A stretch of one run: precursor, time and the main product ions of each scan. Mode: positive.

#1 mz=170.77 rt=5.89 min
59.11  4.9
71.86  14.2
84.07  4.8
87.89  2.3
88.99  100.0
99.78  7.6
110.83  3.2
111.93  3.7
114.10  4.4
122.78  3.1
123.94  3.6
125.90  5.4
128.63  4.9
129.91  14.9
141.09  2.5
141.83  3.0
144.12  5.0
146.79  9.4
147.55  12.6
151.89  17.6
152.70  35.4
154.16  2.6
158.54  16.1
164.17  4.7
164.83  6.0
165.52  5.7
166.72  13.5
170.71  4.4

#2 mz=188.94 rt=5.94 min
107.09  6.3
116.13  3.8
117.06  2.7
124.70  3.3
134.81  100.0
143.68  2.9
146.96  2.8
147.85  2.9
152.72  40.3
157.94  8.0
160.18  2.5
164.97  6.1
170.67  13.6
171.75  2.2
175.05  2.7
175.77  8.1
176.77  4.9
178.15  2.7
184.36  8.5
185.38  6.0
186.13  5.5

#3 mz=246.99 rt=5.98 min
70.69  3.1
84.93  9.5
89.01  9.7
98.75  7.6
105.67  7.6
106.93  100.0
116.65  4.5
139.85  9.0
140.59  16.4
173.55  4.3
175.33  6.7
178.80  3.3
182.78  13.7
187.06  9.4
187.85  5.9
192.54  5.6
196.02  6.5
205.49  3.8
209.25  5.2
212.15  2.7
215.69  3.8
218.03  14.1
218.73  14.0
227.87  4.6
229.00  34.7
236.67  3.6
240.86  7.0
242.04  3.8

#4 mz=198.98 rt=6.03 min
68.89  16.9
71.11  11.5
71.99  9.6
74.06  34.8
82.84  16.2
97.18  7.5
100.05  18.6
111.14  8.0
125.78  20.0
127.81  20.8
128.95  22.2
137.96  7.9
143.46  28.7
156.51  10.5
157.93  35.4
167.04  19.2
170.03  34.9
171.20  16.6
174.57  100.0
175.57  20.3
180.00  32.3
181.02  70.9
181.87  22.8
186.00  13.8
186.64  8.9
192.13  47.5
192.81  11.8
198.88  25.8

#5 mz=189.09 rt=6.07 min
90.10  2.0
107.03  8.0
115.97  3.4
116.80  2.4
124.70  3.3
134.04  2.1
134.83  100.0
143.78  3.1
147.26  2.2
148.00  2.9
151.81  2.3
152.69  41.8
155.13  2.1
157.90  3.6
159.12  3.1
160.83  2.2
165.48  6.3
170.23  4.2
170.98  6.5
171.89  3.0
175.96  18.9
181.31  3.9
182.21  2.3
184.83  14.2
185.97  2.5
189.08  2.2

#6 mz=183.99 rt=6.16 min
97.01  3.6
98.83  18.7
99.78  3.4
112.84  7.3
114.04  46.6
119.22  3.8
122.04  4.0
122.94  5.9
136.90  5.8
140.79  19.9
141.90  10.6
142.73  4.2
147.19  3.4
147.95  3.8
148.96  8.8
153.96  6.9
154.96  5.8
159.55  36.1
161.07  16.1
163.22  6.2
164.98  100.0
166.04  43.6
167.04  9.3
171.75  13.7
172.46  4.6
177.40  8.4
178.33  8.9
180.05  7.0

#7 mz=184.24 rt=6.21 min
59.10  8.4
85.67  9.9
97.06  7.6
99.00  32.4
114.04  100.0
122.14  7.1
125.79  18.4
138.98  24.5
140.11  12.0
142.26  10.0
143.00  7.9
143.85  13.5
149.06  25.4
150.48  7.9
154.79  22.3
156.21  17.2
159.56  11.8
160.78  33.2
161.77  13.5
163.50  15.8
165.06  77.4
166.08  91.3
167.02  32.6
171.40  13.4
172.07  20.4
178.10  10.2
180.29  8.6
184.08  12.7

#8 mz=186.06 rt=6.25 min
56.97  3.4
84.94  2.4
89.04  4.0
97.94  2.0
98.91  5.3
115.38  4.3
115.99  100.0
127.00  2.0
139.30  5.1
140.95  7.3
142.19  7.0
150.90  2.8
151.73  2.9
161.33  2.4
166.80  8.5
167.95  19.0
168.93  20.8
173.54  3.3
185.98  4.0

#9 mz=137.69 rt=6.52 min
57.13  8.5
90.52  15.6
95.00  93.1
96.67  8.2
108.95  33.6
110.70  24.2
118.87  89.6
119.87  98.5
120.73  43.2
124.00  40.5
125.61  100.0
133.59  28.1
135.13  41.0
137.91  70.7

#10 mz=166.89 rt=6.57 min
125.19  8.3
125.86  100.0
142.24  4.3
143.57  70.4
148.75  9.9
151.04  12.3
152.06  2.5
160.06  2.4
161.40  5.2
164.27  4.3
166.65  19.0

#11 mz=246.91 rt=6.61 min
88.87  11.7
97.64  4.6
98.66  3.4
106.81  100.0
117.91  6.8
129.83  5.3
139.85  9.5
140.58  16.0
173.97  5.5
174.75  3.8
177.47  3.5
182.81  6.1
183.50  5.5
185.81  9.7
188.09  4.6
190.10  5.1
192.59  9.7
200.74  3.5
202.49  3.4
205.84  4.0
216.91  9.9
218.51  12.1
222.86  6.3
228.87  15.5
235.20  6.1
236.37  10.9
241.86  5.3
243.63  5.6

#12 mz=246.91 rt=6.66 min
85.15  6.9
88.83  3.0
98.49  19.2
106.85  100.0
118.10  2.2
139.91  5.4
140.82  4.0
147.31  8.1
160.65  2.9
179.92  2.9
191.70  5.9
200.13  5.1
200.75  3.2
205.11  3.7
213.20  2.4
215.87  5.2
216.98  5.1
218.74  11.3
221.84  8.5
222.68  5.9
228.09  4.6
228.93  18.4
231.94  3.3
234.08  7.3
236.03  8.4
236.70  2.5
239.55  18.8
242.46  10.4

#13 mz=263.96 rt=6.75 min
137.05  3.3
152.04  100.0
152.67  3.2
199.92  2.6
216.42  2.3
234.84  6.1
245.02  2.3
245.92  3.9
246.87  10.5
264.03  24.6

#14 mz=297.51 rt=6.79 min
85.10  8.6
128.16  8.6
152.08  11.4
154.80  11.6
156.96  26.9
183.00  10.9
191.43  9.5
201.18  11.7
224.92  17.0
237.00  10.3
239.16  11.8
240.86  19.8
251.00  19.3
252.91  75.0
258.71  9.4
260.49  11.7
261.75  18.7
262.88  38.0
273.33  32.7
275.60  14.6
276.80  15.6
279.02  100.0
280.09  95.2
280.86  24.3
286.01  18.8
286.86  23.4
287.89  21.4
294.68  16.2

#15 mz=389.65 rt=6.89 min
148.99  15.2
185.58  18.2
206.93  16.6
227.76  20.5
232.55  19.2
296.80  32.3
298.09  14.6
300.51  15.1
304.63  21.7
329.32  16.0
332.56  21.3
335.96  34.2
342.98  40.7
343.63  33.5
344.53  33.3
347.34  14.7
353.07  25.1
358.63  22.0
359.66  14.5
360.75  100.0
363.90  25.3
366.67  31.1
371.33  32.1
374.57  26.9
379.77  26.8
383.60  35.9
384.62  19.0
389.33  43.3

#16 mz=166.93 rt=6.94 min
111.86  2.7
125.75  100.0
131.11  3.9
139.39  2.0
141.78  2.7
142.68  4.9
143.58  91.3
148.92  7.6
149.83  3.2
150.98  6.8
152.10  4.5
161.42  9.3
162.56  2.4
163.68  2.4
166.55  14.5

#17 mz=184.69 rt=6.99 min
71.04  7.0
114.05  14.2
120.79  8.9
124.31  19.0
125.82  11.4
128.98  9.3
134.68  8.9
140.85  46.3
141.85  9.0
142.87  12.9
144.03  45.7
146.77  17.1
149.09  9.5
158.51  13.7
160.61  83.3
161.58  95.4
163.37  17.3
165.95  37.2
166.95  100.0
168.46  23.3
169.35  11.0
171.29  16.4
172.14  49.5
174.29  7.9
178.46  22.4
179.69  17.7
182.27  12.0
184.84  25.4

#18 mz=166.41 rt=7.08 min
83.06  3.0
98.98  2.1
116.07  3.3
121.18  2.1
125.15  6.0
125.76  100.0
142.96  14.9
143.65  78.1
148.01  6.6
148.90  17.1
150.12  3.6
151.40  6.8
153.70  2.4
155.12  2.8
158.96  2.7
161.17  7.1
161.99  4.2
166.78  15.3

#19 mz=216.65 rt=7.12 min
105.09  19.9
126.74  15.1
127.62  10.8
146.15  13.7
152.93  16.4
155.97  21.9
157.11  21.2
160.08  53.8
161.29  38.7
170.48  35.0
171.18  30.6
172.00  61.3
172.98  35.4
174.89  31.8
175.79  13.2
187.53  25.8
188.37  73.9
192.76  89.3
193.79  81.4
194.98  13.6
197.94  78.9
198.95  87.7
201.43  24.3
203.70  12.4
211.63  38.7
212.65  40.4
214.97  46.8
216.92  100.0

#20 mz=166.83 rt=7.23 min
124.23  2.9
125.09  4.2
125.82  100.0
142.72  15.9
143.60  88.4
148.76  9.5
151.24  3.3
154.60  4.9
161.45  8.6
166.73  14.1

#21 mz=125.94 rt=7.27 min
79.64  2.5
80.88  3.0
85.03  100.0
102.67  10.8
105.73  11.2
109.05  4.2
113.95  19.5
119.31  2.4
121.97  10.5
122.85  9.6
125.89  11.1

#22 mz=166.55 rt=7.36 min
123.90  7.3
125.73  100.0
141.73  3.2
142.74  6.3
143.53  79.6
148.78  13.0
151.07  10.3
161.44  14.8
166.71  23.3

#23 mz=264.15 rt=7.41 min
136.95  2.9
152.09  100.0
216.90  2.6
231.10  2.2
234.87  2.9
240.41  3.1
246.03  4.9
246.86  24.2
258.40  2.7
264.10  16.0

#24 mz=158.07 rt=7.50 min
84.31  6.4
86.87  3.9
96.89  4.8
101.96  5.9
106.17  2.1
106.93  100.0
118.08  5.9
119.72  5.4
123.69  3.1
124.81  49.5
129.20  2.4
129.91  15.9
139.58  3.6
140.81  29.7
147.50  36.0
148.93  8.8
153.89  4.4

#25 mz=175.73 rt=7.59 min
86.97  36.6
94.17  6.9
98.85  4.7
119.12  6.9
120.00  4.1
128.00  6.5
129.12  13.3
129.92  20.0
130.97  11.0
132.80  12.8
134.05  6.4
142.16  6.6
147.00  8.1
147.92  33.5
151.35  14.8
152.99  5.0
155.72  12.7
156.97  100.0
157.89  54.0
163.16  45.2
164.09  43.2
165.55  31.6
166.24  4.6
167.99  5.2
172.04  24.9
172.86  16.5
174.11  13.1
175.83  12.5

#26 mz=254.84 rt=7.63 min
144.87  6.8
147.04  6.7
167.85  6.2
170.85  5.8
181.26  6.7
183.18  12.5
196.85  20.9
197.69  5.5
207.41  9.0
208.30  12.2
209.05  13.7
209.86  9.9
218.94  37.8
222.22  6.1
225.20  7.7
226.45  22.7
227.32  7.6
230.64  16.1
236.15  37.2
236.84  100.0
237.49  13.0
239.86  10.6
243.81  12.3
246.09  41.4
246.84  23.8
250.78  6.5
251.83  5.2
254.63  25.1

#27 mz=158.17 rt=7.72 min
86.95  4.3
96.82  3.8
97.91  7.1
101.97  2.0
106.90  95.6
111.07  8.8
112.02  5.5
114.22  3.2
123.57  3.3
124.73  100.0
127.66  5.2
129.98  17.9
132.47  4.0
134.46  2.0
138.79  5.8
140.22  12.1
140.91  31.2
142.35  3.0
147.24  11.5
147.85  15.9
153.85  5.7

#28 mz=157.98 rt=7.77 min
46.05  3.4
78.24  3.2
82.73  2.7
96.99  4.4
106.01  5.0
106.89  100.0
123.70  2.6
124.73  55.0
129.92  17.4
131.91  4.3
140.71  48.5
142.31  2.2
145.78  3.1
147.58  11.1
152.43  3.4
153.68  2.5
157.92  2.8

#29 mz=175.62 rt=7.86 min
85.05  8.0
87.03  92.2
87.94  13.8
88.97  10.1
93.15  13.0
119.69  10.9
129.89  23.8
130.91  20.2
133.51  23.5
142.82  10.8
146.04  12.1
146.98  31.2
147.86  78.3
150.74  10.2
152.05  11.8
153.77  13.0
154.93  21.2
156.94  67.0
157.82  53.0
163.19  83.7
164.42  25.0
165.71  27.5
166.76  8.6
169.11  14.9
170.67  14.4
171.85  100.0
172.65  42.3
175.77  14.7

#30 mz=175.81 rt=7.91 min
57.05  6.3
58.95  5.9
82.91  13.2
87.00  36.8
88.04  15.0
111.84  7.6
129.84  10.1
130.76  22.1
132.84  11.2
133.87  11.8
135.89  6.3
143.47  7.1
146.17  14.2
147.73  64.8
151.75  6.3
154.76  14.1
156.91  24.9
157.93  100.0
158.89  6.2
162.33  18.7
163.19  52.0
164.11  35.3
165.80  23.2
166.98  9.4
170.83  12.4
171.94  28.0
172.80  33.1
175.73  45.7

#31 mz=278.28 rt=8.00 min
151.11  4.0
166.07  100.0
167.01  4.0
278.15  50.0

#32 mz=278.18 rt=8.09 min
151.14  7.1
166.09  100.0
167.08  4.4
278.14  54.5

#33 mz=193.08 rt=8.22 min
105.21  9.1
121.10  2.8
121.97  100.0
123.00  10.3
133.00  4.2
150.45  3.1
151.93  29.3
168.87  8.3
169.64  9.5
175.09  4.3
175.89  2.0
180.74  8.1
184.23  2.6
192.68  21.6

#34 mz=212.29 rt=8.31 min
97.11  11.9
110.36  9.1
114.11  22.8
117.22  9.1
120.22  11.4
127.96  15.5
135.03  10.0
138.28  8.8
152.43  12.2
155.25  17.6
166.03  15.9
169.12  27.6
170.97  15.9
176.97  11.2
183.05  19.3
183.70  11.2
184.99  16.5
188.81  41.4
189.57  8.8
193.05  48.6
194.09  51.1
195.06  100.0
196.03  16.3
199.15  12.4
201.65  28.6
206.38  27.4
208.47  12.5
212.47  96.5

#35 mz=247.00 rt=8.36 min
85.00  7.5
88.99  6.0
98.71  12.2
106.77  100.0
124.73  4.4
132.97  9.4
165.97  3.8
171.32  4.1
185.01  3.6
186.15  4.4
189.10  28.7
205.12  6.9
210.89  6.4
214.45  5.3
218.03  6.5
218.72  17.6
222.48  6.8
223.51  4.0
225.58  4.9
228.12  8.4
228.81  28.5
229.47  15.7
236.59  16.8
237.77  12.5
238.57  14.9
239.72  4.3
240.36  3.9
241.54  5.9

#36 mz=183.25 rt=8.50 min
84.38  7.8
93.14  9.2
114.79  2.9
123.20  12.3
128.45  5.0
136.77  4.8
140.75  6.5
141.91  62.7
142.76  10.0
148.28  3.6
154.85  5.2
158.61  4.7
159.73  100.0
160.58  6.3
164.97  47.1
166.18  7.7
170.91  9.7
171.82  3.1
176.64  3.4
178.55  2.4
179.44  6.6
182.85  24.7
183.48  3.8

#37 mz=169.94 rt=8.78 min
107.10  4.0
124.48  2.5
125.09  3.9
133.00  2.5
134.19  4.8
134.87  46.5
140.75  2.3
142.09  6.8
145.71  5.9
146.81  2.2
150.64  4.0
151.94  100.0
152.95  60.2
157.13  2.1
169.82  46.6

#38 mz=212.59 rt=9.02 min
82.16  2.4
119.35  3.9
131.05  2.4
141.97  3.2
142.90  4.7
149.19  2.3
152.86  2.8
159.16  3.0
160.91  2.1
166.65  14.4
167.79  2.4
170.15  2.7
170.90  4.9
172.88  2.7
175.84  3.4
176.91  3.1
180.96  1.9
184.63  4.7
185.77  4.4
188.40  9.2
189.67  3.5
194.21  12.8
195.01  50.8
196.00  19.9
200.22  2.1
202.42  2.3
203.64  2.8
212.75  100.0

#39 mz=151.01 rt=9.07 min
44.99  6.5
72.53  2.9
82.99  2.4
88.96  13.3
105.48  11.1
106.34  3.5
109.86  11.4
114.36  3.4
127.22  3.1
127.85  100.0
132.92  10.5
134.02  7.9
138.88  11.6
145.49  15.5
147.71  8.5
150.76  26.3

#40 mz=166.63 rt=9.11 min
84.58  2.3
122.12  2.5
125.03  4.4
125.76  100.0
143.07  20.6
143.71  64.2
144.64  2.6
148.63  4.1
150.13  2.9
151.19  7.0
155.14  5.2
161.50  6.8
163.48  4.3
166.65  26.9

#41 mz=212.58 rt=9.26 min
71.09  3.1
114.09  5.1
129.05  2.2
138.84  2.3
142.82  3.0
149.23  2.6
152.21  1.8
153.70  2.0
164.98  2.1
166.21  3.1
166.95  6.5
170.99  1.6
171.89  1.9
174.33  1.8
176.23  7.6
177.03  1.7
183.73  4.7
184.80  6.3
188.88  4.5
194.09  7.9
194.94  30.6
196.09  5.6
199.05  5.2
200.27  6.3
204.25  2.8
207.10  3.0
209.78  3.4
212.73  100.0

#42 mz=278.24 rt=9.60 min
151.14  5.0
165.33  2.4
166.06  100.0
167.03  2.7
278.16  45.6

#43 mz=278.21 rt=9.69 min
151.03  2.6
165.23  3.0
166.08  100.0
166.94  2.7
278.14  42.1

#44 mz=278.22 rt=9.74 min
151.09  2.8
166.12  100.0
167.00  2.8
278.22  38.1

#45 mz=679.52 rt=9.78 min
316.87  2.4
336.11  3.1
435.35  17.6
436.21  5.2
453.51  4.4
562.43  6.2
569.55  3.6
643.39  2.7
661.44  100.0
679.54  21.0

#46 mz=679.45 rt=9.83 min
336.17  7.0
435.20  12.5
453.32  3.7
562.53  2.1
661.46  100.0
679.56  23.2

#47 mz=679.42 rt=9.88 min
208.99  2.6
336.25  2.9
435.27  12.5
436.26  3.3
453.35  4.0
569.41  3.0
661.44  100.0
679.45  19.3

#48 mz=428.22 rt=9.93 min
177.03  38.5
198.80  42.3
220.92  22.2
238.26  14.6
242.93  48.6
264.05  10.1
283.13  15.6
286.80  12.1
296.89  11.7
297.87  12.7
308.88  16.6
320.17  31.3
336.64  21.9
343.28  10.9
353.92  13.8
362.33  14.3
379.87  11.2
382.44  21.3
392.22  12.9
396.25  13.9
397.04  19.3
397.76  26.3
404.49  13.7
409.55  60.2
418.39  34.2
419.08  13.8
419.86  12.1
428.50  100.0

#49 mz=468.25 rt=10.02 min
174.92  5.1
176.86  3.1
219.00  3.1
221.64  4.2
240.25  3.9
243.13  5.9
251.12  4.0
251.95  3.0
265.03  6.8
273.50  3.8
288.64  3.2
295.58  6.5
306.31  10.6
317.37  4.6
328.18  5.1
346.97  2.8
382.63  3.4
383.91  4.5
406.22  3.2
411.09  5.3
423.12  4.6
440.92  2.8
447.91  3.2
449.06  7.1
450.38  51.1
451.23  13.3
458.97  100.0
459.71  4.9

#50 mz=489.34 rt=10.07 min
176.71  2.4
199.03  2.9
207.38  2.6
221.07  10.4
229.50  5.6
242.94  8.5
264.11  2.0
264.90  16.2
273.39  7.6
275.44  3.8
295.43  2.6
317.72  3.0
340.24  2.1
361.92  2.0
403.47  2.6
428.07  3.7
450.09  3.4
461.37  2.7
472.22  75.5
472.94  4.0
480.79  100.0
489.44  8.8

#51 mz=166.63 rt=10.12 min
125.05  15.6
125.82  100.0
141.28  3.6
142.79  14.0
143.68  84.4
148.31  2.7
149.24  2.7
151.10  4.3
161.46  18.2
166.60  37.0
